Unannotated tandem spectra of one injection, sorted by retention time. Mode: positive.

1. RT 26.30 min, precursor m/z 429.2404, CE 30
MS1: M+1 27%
64.970|40%,
84.005|43%,
140.028|48%,
179.105|53%,
181.126|51%,
292.839|58%,
324.906|54%,
327.079|100%

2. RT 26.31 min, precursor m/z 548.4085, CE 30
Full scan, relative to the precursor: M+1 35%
91.117|73%,
102.990|58%,
144.071|80%,
191.952|91%,
198.816|62%,
201.082|88%,
211.074|100%,
261.941|79%,
356.734|76%

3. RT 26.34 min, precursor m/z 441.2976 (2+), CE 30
86.415|20%,
90.977|31%,
91.592|44%,
91.598|23%,
114.834|22%,
220.854|23%,
231.115|21%,
309.497|23%,
441.299|100%,
639.513|27%

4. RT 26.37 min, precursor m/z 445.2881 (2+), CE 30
73.029|9%,
87.045|8%,
89.061|100%,
91.596|11%,
102.068|11%,
133.086|82%,
149.118|17%,
177.113|26%,
221.138|9%,
359.026|8%

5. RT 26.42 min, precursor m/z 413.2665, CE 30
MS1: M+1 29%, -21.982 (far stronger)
53.948|30%,
90.977|40%,
105.964|33%,
106.872|35%,
124.148|35%,
247.217|47%,
251.003|56%,
269.014|69%,
311.061|47%,
413.266|100%

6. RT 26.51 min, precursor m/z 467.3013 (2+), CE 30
73.029|12%,
80.055|9%,
87.045|17%,
89.061|100%,
91.593|9%,
102.068|11%,
124.081|9%,
133.086|79%,
149.118|16%,
177.112|35%

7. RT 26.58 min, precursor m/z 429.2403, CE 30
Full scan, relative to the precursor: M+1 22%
119.126|79%,
123.932|68%,
254.322|100%,
264.992|89%

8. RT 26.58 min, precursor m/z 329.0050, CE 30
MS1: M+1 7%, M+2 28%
98.985|100%,
159.042|18%,
174.992|11%,
176.990|6%,
184.969|28%,
227.017|10%

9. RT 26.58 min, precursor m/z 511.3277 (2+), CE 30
80.055|12%,
87.045|20%,
89.060|100%,
91.590|13%,
91.596|10%,
133.086|79%,
177.113|24%,
222.643|8%,
230.572|8%,
477.040|8%

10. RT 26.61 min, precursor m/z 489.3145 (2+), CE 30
73.029|12%,
87.045|16%,
89.061|100%,
91.595|12%,
102.068|10%,
133.086|92%,
149.118|13%,
177.112|39%,
327.252|39%,
328.257|16%

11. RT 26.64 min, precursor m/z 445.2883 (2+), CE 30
73.029|14%,
80.055|11%,
87.045|12%,
89.061|100%,
91.594|10%,
124.081|10%,
133.086|79%,
149.118|16%,
155.099|11%,
177.113|30%

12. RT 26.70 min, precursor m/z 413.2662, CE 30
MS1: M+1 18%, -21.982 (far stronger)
73.968|26%,
90.977|42%,
114.091|33%,
144.905|38%,
251.003|71%,
269.015|100%,
311.061|56%,
413.265|45%

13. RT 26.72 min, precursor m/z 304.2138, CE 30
69.071|28%,
111.117|100%,
112.121|8%,
199.170|7%

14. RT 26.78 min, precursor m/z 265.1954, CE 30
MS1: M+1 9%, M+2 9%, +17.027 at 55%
84.961|70%,
97.008|100%,
127.073|49%,
139.055|39%,
139.073|52%,
145.017|15%,
149.024|15%,
163.028|51%,
181.102|19%,
205.075|28%

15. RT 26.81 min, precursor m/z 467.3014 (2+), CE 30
73.029|8%,
80.055|8%,
87.045|15%,
89.061|100%,
91.590|6%,
102.068|10%,
124.081|11%,
133.086|78%,
149.118|12%,
177.112|26%

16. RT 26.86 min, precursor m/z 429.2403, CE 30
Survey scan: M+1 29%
51.480|32%,
71.375|29%,
79.365|31%,
83.238|30%,
91.594|100%,
99.703|34%,
101.546|35%,
121.340|36%,
162.736|32%,
250.378|35%

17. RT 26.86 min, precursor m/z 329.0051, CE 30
90.977|6%,
98.985|100%,
159.042|14%,
174.992|7%,
184.969|20%,
227.017|9%

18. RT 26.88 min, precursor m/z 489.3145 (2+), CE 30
80.055|14%,
87.044|16%,
89.061|100%,
91.590|8%,
91.596|11%,
107.071|9%,
133.086|80%,
177.112|34%,
327.254|24%,
328.257|13%

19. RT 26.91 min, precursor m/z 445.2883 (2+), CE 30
73.029|10%,
80.055|9%,
87.045|9%,
89.061|100%,
91.596|15%,
102.068|12%,
124.081|9%,
133.086|89%,
149.118|9%,
177.112|26%

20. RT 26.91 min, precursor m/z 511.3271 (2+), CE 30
73.029|9%,
87.045|22%,
89.060|100%,
91.593|31%,
102.068|14%,
107.071|8%,
131.071|9%,
133.086|89%,
149.117|16%,
177.113|22%

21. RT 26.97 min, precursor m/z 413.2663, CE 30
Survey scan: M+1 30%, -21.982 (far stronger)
60.045|33%,
90.977|31%,
251.003|56%,
269.015|100%,
311.063|57%,
396.421|52%,
413.266|75%

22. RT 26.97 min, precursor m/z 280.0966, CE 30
57.071|9%,
90.978|12%,
135.946|15%,
149.024|100%,
150.027|20%,
153.956|10%,
160.990|7%,
179.000|9%,
191.071|10%,
209.081|12%

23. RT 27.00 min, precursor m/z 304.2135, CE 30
69.071|28%,
111.117|100%,
112.121|8%,
199.170|7%

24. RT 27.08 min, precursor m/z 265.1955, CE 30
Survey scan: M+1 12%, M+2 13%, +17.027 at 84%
59.050|15%,
84.961|66%,
97.008|100%,
127.073|45%,
139.055|35%,
139.073|47%,
145.018|21%,
163.028|40%,
181.102|21%,
205.075|22%

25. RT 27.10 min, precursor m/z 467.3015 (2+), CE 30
73.029|10%,
80.055|14%,
87.045|13%,
89.060|100%,
91.594|8%,
102.068|13%,
133.086|92%,
149.118|12%,
177.112|32%,
221.139|9%

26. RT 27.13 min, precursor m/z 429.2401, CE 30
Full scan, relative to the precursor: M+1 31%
60.190|42%,
75.254|47%,
85.687|46%,
87.775|54%,
91.594|100%,
131.301|50%,
245.599|52%,
411.008|61%

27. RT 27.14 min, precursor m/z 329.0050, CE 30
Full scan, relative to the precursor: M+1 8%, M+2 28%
90.977|6%,
98.985|100%,
159.042|19%,
174.993|11%,
176.990|4%,
184.970|27%,
227.017|10%

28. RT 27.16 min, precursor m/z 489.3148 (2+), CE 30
73.029|12%,
87.045|19%,
89.061|100%,
91.595|11%,
102.068|9%,
133.086|88%,
149.118|11%,
177.112|31%,
327.251|21%,
328.258|10%

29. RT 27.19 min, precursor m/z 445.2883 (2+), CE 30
80.055|7%,
87.045|17%,
89.061|100%,
91.593|19%,
102.068|12%,
107.071|12%,
133.086|79%,
149.119|11%,
177.112|24%,
221.139|10%

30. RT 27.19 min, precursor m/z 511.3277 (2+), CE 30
87.045|10%,
89.060|100%,
91.591|15%,
91.596|11%,
102.068|14%,
133.086|78%,
149.118|10%,
177.112|20%,
199.127|8%,
863.681|9%

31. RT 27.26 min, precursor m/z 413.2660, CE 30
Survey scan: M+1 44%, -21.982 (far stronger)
56.012|30%,
105.920|26%,
169.163|24%,
251.003|67%,
269.014|100%,
326.669|35%,
357.058|28%,
413.268|47%

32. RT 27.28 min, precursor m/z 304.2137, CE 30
69.071|29%,
111.117|100%,
112.121|8%,
199.170|7%

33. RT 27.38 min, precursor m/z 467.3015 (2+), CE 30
73.029|10%,
80.055|10%,
87.045|12%,
89.061|100%,
102.068|11%,
124.081|8%,
133.086|92%,
149.118|9%,
177.113|29%,
199.126|8%

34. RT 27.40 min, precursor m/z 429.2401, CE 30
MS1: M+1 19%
61.039|91%,
90.977|94%,
114.913|95%,
175.184|92%,
399.765|100%

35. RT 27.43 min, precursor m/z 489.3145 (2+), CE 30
73.029|9%,
80.055|14%,
87.045|19%,
89.061|100%,
102.069|10%,
133.086|93%,
149.118|13%,
177.113|28%,
327.254|29%,
328.257|14%

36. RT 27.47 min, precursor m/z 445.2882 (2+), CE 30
80.055|12%,
87.045|13%,
89.061|100%,
91.594|17%,
102.068|11%,
107.071|12%,
133.086|74%,
149.118|10%,
155.099|13%,
177.112|27%

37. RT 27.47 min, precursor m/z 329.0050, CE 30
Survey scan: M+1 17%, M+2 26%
90.977|6%,
98.985|100%,
159.042|18%,
174.993|9%,
184.970|26%,
227.017|11%

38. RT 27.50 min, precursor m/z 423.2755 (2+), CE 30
73.029|18%,
80.055|13%,
89.061|100%,
91.590|20%,
91.596|23%,
133.086|70%,
177.113|27%,
203.785|12%,
359.024|11%,
802.173|13%

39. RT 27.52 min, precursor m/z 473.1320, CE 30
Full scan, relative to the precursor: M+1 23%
73.040|67%,
94.064|78%,
111.977|100%,
342.848|84%,
473.137|100%

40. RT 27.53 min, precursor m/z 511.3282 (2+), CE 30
87.045|17%,
89.061|100%,
102.068|21%,
133.086|82%,
149.118|17%,
155.099|12%,
177.112|31%,
482.110|9%,
676.040|11%,
917.222|10%

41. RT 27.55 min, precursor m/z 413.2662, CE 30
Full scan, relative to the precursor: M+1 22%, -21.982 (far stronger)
61.008|19%,
109.971|21%,
251.004|42%,
269.013|100%,
311.061|51%,
409.858|24%,
413.271|28%

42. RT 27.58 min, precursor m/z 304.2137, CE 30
69.071|28%,
111.117|100%,
112.121|8%,
199.170|7%

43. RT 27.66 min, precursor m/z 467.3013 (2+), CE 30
73.029|9%,
87.045|16%,
89.061|100%,
102.068|12%,
124.081|11%,
133.086|89%,
149.117|13%,
155.099|10%,
177.113|27%,
221.139|9%

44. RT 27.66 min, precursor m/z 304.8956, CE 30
69.071|30%,
111.117|100%,
112.121|11%,
199.170|7%

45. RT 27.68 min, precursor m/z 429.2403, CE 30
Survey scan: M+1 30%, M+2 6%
90.977|100%,
147.142|59%,
247.774|55%,
278.277|58%,
307.210|64%

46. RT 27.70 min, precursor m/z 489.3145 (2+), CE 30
73.029|8%,
87.045|17%,
89.060|94%,
102.068|11%,
133.086|100%,
149.117|13%,
177.112|25%,
221.139|10%,
327.255|22%,
328.255|8%

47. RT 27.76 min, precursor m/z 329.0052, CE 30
90.977|5%,
98.985|100%,
159.042|14%,
174.992|10%,
176.990|5%,
184.970|21%,
227.017|11%

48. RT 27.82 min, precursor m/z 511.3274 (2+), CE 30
80.056|14%,
87.045|19%,
89.061|91%,
91.592|17%,
133.086|100%,
149.118|9%,
177.113|31%,
221.965|10%,
600.947|11%,
686.733|9%

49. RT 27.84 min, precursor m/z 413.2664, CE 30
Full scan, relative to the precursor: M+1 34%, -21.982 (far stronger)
226.966|30%,
251.004|69%,
269.015|100%,
277.156|29%,
311.061|81%,
413.266|44%

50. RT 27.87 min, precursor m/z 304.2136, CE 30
69.071|28%,
111.117|100%,
112.121|8%,
199.170|7%

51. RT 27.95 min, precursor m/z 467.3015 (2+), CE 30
73.029|11%,
80.055|10%,
87.045|12%,
89.061|100%,
102.068|12%,
124.081|12%,
133.086|77%,
149.118|10%,
155.100|9%,
177.113|34%

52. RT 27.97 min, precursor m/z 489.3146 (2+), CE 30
73.029|10%,
87.045|17%,
89.061|100%,
91.591|8%,
131.071|8%,
133.086|87%,
149.117|16%,
177.113|40%,
221.139|8%,
327.253|23%

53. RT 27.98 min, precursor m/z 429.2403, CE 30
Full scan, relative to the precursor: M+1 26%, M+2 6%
70.974|88%,
84.888|100%,
90.977|96%,
159.898|85%

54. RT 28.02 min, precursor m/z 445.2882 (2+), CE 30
73.029|10%,
80.055|12%,
87.045|11%,
89.061|100%,
102.068|21%,
124.082|12%,
133.086|88%,
149.118|12%,
177.112|29%,
221.139|11%

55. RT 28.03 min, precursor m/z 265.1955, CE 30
59.050|16%,
84.961|77%,
97.008|100%,
102.971|16%,
127.073|58%,
139.055|41%,
139.073|62%,
145.018|20%,
163.028|55%,
205.075|25%

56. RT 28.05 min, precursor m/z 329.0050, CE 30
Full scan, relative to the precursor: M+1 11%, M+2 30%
90.977|7%,
98.985|100%,
159.042|15%,
174.992|11%,
184.970|24%,
227.017|10%

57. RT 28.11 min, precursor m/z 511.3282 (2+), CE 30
80.055|11%,
87.045|10%,
89.061|100%,
91.592|20%,
102.068|14%,
133.086|91%,
155.099|20%,
175.098|9%,
177.112|40%,
309.403|10%

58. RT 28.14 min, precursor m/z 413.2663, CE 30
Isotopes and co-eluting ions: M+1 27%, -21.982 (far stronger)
50.038|17%,
66.914|20%,
79.057|21%,
251.002|46%,
269.015|100%,
311.060|39%,
413.267|32%

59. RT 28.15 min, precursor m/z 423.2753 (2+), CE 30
89.060|100%,
91.592|44%,
102.068|15%,
127.112|17%,
133.086|83%,
144.374|11%,
177.112|28%,
287.560|12%,
569.706|15%,
816.780|15%

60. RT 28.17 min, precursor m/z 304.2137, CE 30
69.071|28%,
111.117|100%,
112.121|8%,
199.170|7%

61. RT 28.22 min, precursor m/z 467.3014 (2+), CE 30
73.029|11%,
80.055|11%,
87.045|20%,
89.061|100%,
91.593|9%,
107.071|10%,
131.071|9%,
133.086|88%,
149.118|16%,
177.112|30%

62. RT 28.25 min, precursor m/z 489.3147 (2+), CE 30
80.055|11%,
87.045|18%,
89.061|100%,
91.596|10%,
102.068|12%,
107.071|10%,
133.086|93%,
149.118|13%,
177.113|34%,
327.253|21%

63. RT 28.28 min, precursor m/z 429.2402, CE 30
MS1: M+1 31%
102.094|89%,
131.079|86%,
139.053|95%,
264.292|100%

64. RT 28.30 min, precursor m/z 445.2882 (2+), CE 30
73.029|12%,
87.045|11%,
89.061|100%,
91.593|10%,
102.068|16%,
124.081|11%,
133.086|93%,
177.113|36%,
203.129|10%,
359.027|13%

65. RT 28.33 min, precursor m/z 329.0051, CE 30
90.977|5%,
98.985|100%,
159.042|15%,
174.993|7%,
184.970|26%,
227.017|11%

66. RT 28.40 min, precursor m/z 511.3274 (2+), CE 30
87.045|13%,
89.061|100%,
91.596|26%,
124.081|12%,
133.086|88%,
134.090|9%,
149.118|12%,
177.113|23%,
221.138|13%,
282.680|12%

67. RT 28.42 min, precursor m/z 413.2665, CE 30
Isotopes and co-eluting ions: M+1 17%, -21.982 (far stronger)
95.120|44%,
140.938|40%,
251.004|87%,
269.015|100%,
304.669|43%,
311.061|63%,
413.267|98%

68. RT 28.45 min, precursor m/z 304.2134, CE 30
69.071|30%,
111.117|100%,
112.121|8%,
199.170|7%

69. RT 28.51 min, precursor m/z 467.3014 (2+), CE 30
73.029|10%,
80.055|10%,
87.045|15%,
89.061|100%,
102.068|9%,
124.081|10%,
133.086|93%,
149.118|13%,
177.112|26%,
221.139|9%

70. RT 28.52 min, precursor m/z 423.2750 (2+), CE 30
89.060|100%,
91.593|39%,
124.081|14%,
133.086|86%,
177.113|35%,
216.463|11%,
221.139|15%,
323.215|12%,
506.850|12%,
775.254|12%

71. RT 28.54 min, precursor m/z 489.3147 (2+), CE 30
73.029|10%,
80.055|13%,
87.045|19%,
89.061|100%,
91.592|19%,
102.068|12%,
133.086|98%,
149.118|12%,
177.113|27%,
327.255|8%

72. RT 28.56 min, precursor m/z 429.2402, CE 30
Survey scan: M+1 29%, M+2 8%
80.029|81%,
88.914|82%,
89.027|88%,
89.985|81%,
90.977|93%,
221.237|84%,
236.889|100%

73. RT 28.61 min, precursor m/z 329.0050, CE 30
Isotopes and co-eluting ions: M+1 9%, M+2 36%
90.977|6%,
98.985|100%,
159.042|16%,
174.993|8%,
184.970|23%,
227.017|11%

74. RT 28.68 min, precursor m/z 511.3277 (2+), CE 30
73.029|14%,
87.045|10%,
89.061|100%,
91.592|13%,
107.071|10%,
117.091|10%,
124.081|14%,
133.086|89%,
149.117|13%,
177.112|37%

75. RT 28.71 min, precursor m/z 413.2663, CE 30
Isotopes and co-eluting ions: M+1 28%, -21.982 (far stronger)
104.071|28%,
210.972|29%,
251.004|70%,
269.014|100%,
311.062|38%,
326.281|29%,
327.407|29%,
413.267|59%

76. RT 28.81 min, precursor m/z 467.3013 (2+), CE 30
73.029|10%,
80.055|9%,
87.045|17%,
89.061|100%,
102.068|12%,
107.071|8%,
124.081|10%,
133.086|96%,
149.118|14%,
177.113|35%

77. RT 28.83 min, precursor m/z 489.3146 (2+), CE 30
80.055|11%,
87.045|15%,
89.061|100%,
91.591|14%,
102.068|15%,
133.086|87%,
149.118|13%,
177.113|39%,
221.139|11%,
327.253|17%

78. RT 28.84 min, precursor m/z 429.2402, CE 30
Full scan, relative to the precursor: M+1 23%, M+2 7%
53.022|26%,
90.977|35%,
165.092|100%,
327.079|58%,
422.318|43%

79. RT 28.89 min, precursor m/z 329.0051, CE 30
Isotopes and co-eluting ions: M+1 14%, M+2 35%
98.985|100%,
159.042|16%,
174.993|9%,
176.990|6%,
184.970|20%,
227.016|12%

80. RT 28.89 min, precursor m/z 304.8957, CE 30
69.071|31%,
111.117|100%,
112.121|12%,
199.170|7%

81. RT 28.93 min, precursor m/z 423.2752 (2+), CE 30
73.029|18%,
87.044|17%,
89.060|100%,
91.594|43%,
102.068|18%,
127.112|26%,
133.087|98%,
149.118|16%,
177.113|26%,
663.024|16%

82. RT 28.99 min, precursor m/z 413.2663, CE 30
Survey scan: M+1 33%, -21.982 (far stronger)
110.042|28%,
251.003|95%,
269.013|100%,
277.857|26%,
284.224|25%,
311.061|56%,
413.268|65%

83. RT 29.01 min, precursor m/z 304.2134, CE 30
69.071|29%,
111.117|100%,
112.121|7%,
199.170|7%

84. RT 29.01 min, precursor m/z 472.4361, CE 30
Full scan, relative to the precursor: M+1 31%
53.044|67%,
203.120|79%,
222.202|79%,
303.295|100%

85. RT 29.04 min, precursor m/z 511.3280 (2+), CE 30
84.912|8%,
87.044|8%,
89.061|100%,
91.591|12%,
102.068|10%,
124.081|8%,
133.087|73%,
149.118|11%,
177.113|33%,
319.709|7%

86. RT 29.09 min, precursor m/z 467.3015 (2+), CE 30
73.029|7%,
80.055|9%,
87.045|13%,
89.061|100%,
91.593|9%,
102.068|12%,
133.086|89%,
149.117|15%,
177.112|31%,
221.139|8%

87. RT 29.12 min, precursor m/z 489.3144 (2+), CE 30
73.029|12%,
87.045|15%,
89.061|100%,
91.591|12%,
102.068|9%,
133.086|78%,
177.113|29%,
327.254|13%,
359.028|11%,
449.360|32%

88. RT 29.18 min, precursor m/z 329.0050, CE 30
90.977|5%,
98.985|100%,
159.042|16%,
174.992|12%,
176.990|5%,
184.970|23%,
227.017|10%

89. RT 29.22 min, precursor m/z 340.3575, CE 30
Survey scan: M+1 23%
88.077|3%,
90.977|4%,
98.858|3%,
111.151|3%,
127.073|6%,
139.073|7%,
150.978|4%,
266.892|4%,
276.845|4%,
340.358|100%

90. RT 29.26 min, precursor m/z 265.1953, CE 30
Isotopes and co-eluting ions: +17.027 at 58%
59.050|20%,
84.960|87%,
97.008|100%,
127.073|61%,
139.055|36%,
139.073|63%,
145.017|26%,
163.028|64%,
181.102|18%,
205.075|31%

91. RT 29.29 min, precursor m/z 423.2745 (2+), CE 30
73.029|17%,
89.061|100%,
91.592|38%,
133.086|69%,
149.118|18%,
177.113|16%,
234.747|14%,
307.012|14%,
385.308|14%,
804.780|14%

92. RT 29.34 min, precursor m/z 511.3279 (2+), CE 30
73.029|9%,
87.045|15%,
89.061|100%,
91.591|12%,
107.071|8%,
124.081|10%,
133.086|78%,
149.117|9%,
155.099|10%,
177.113|30%

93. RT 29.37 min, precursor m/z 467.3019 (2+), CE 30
73.029|8%,
87.045|12%,
89.061|100%,
91.595|6%,
102.068|13%,
107.071|7%,
124.081|9%,
133.086|85%,
149.118|11%,
177.113|32%

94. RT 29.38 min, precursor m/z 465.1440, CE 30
73.047|23%,
91.058|66%,
93.055|16%,
167.056|30%,
359.028|16%,
360.029|24%,
361.027|100%,
362.026|66%,
363.024|21%,
421.085|15%

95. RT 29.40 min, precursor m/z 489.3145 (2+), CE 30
73.029|10%,
80.056|10%,
87.045|13%,
89.061|100%,
91.594|15%,
102.068|15%,
133.086|89%,
149.118|13%,
155.099|11%,
177.112|31%

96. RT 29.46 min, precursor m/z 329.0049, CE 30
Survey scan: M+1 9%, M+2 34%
90.978|7%,
98.985|100%,
159.042|16%,
174.993|10%,
176.989|5%,
184.970|24%,
227.017|12%

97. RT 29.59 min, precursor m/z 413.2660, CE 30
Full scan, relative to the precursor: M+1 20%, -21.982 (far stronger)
73.980|28%,
79.888|25%,
200.055|33%,
226.967|31%,
251.003|63%,
269.015|100%,
311.060|54%,
327.705|33%,
413.265|55%

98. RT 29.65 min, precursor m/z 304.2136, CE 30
69.071|28%,
111.118|100%,
112.121|8%,
199.170|7%

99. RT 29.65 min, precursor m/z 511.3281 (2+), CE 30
73.029|11%,
80.055|13%,
87.045|14%,
89.061|100%,
91.591|25%,
107.071|11%,
133.086|89%,
177.113|21%,
221.138|12%,
267.509|9%

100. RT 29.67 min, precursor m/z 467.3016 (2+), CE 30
73.029|10%,
80.055|9%,
87.045|14%,
89.061|100%,
91.594|9%,
102.068|10%,
133.086|77%,
149.118|13%,
177.112|27%,
221.138|6%

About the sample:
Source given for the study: Reticulitermes speratus
Instrument: Q Exactive
Run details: organism: Reticulitermes speratus; isolate: SMC_MT548; tissue: Soldier midgut content
